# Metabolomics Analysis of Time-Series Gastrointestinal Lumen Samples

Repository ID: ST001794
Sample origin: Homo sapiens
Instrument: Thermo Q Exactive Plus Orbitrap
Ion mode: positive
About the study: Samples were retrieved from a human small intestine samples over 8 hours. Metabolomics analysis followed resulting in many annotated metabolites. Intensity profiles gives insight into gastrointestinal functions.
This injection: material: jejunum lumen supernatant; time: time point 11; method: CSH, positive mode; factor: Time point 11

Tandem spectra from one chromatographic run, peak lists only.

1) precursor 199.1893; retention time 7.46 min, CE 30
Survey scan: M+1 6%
199.1894 (100), 74.0967 (1), 100.0760 (1)

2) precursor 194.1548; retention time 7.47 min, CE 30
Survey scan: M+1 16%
194.1547 (100), 135.0444 (4), 98.0603 (1)

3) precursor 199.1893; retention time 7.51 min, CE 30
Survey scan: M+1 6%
199.1895 (100), 74.0965 (1), 83.0857 (1)

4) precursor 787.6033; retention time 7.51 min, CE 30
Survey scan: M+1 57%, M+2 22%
787.6035 (100), 200.8982 (2), 169.8984 (1), 267.9590 (1)

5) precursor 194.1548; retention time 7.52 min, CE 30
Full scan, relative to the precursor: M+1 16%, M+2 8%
194.1546 (100), 135.0445 (4), 98.0600 (1)

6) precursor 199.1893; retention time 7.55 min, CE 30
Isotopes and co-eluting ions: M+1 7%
199.1894 (100), 74.0966 (1)

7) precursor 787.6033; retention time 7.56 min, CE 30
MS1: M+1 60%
787.6028 (100), 200.9030 (1), 200.8855 (1), 212.0012 (1), 474.2153 (1), 202.1460 (1), 531.9923 (1)

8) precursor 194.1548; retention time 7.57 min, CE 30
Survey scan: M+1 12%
194.1547 (100), 135.0445 (3), 98.0604 (1)

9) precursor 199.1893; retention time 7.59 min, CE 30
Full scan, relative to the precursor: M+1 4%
199.1894 (100), 74.0966 (1), 83.0858 (1)

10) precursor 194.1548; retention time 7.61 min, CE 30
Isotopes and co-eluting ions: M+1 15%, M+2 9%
194.1547 (100), 135.0447 (3), 98.0601 (1)

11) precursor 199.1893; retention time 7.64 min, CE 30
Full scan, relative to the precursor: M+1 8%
199.1894 (100), 74.0965 (1), 83.0856 (1)

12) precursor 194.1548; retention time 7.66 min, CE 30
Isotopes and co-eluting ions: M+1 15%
194.1547 (100), 135.0447 (3), 98.0600 (1)
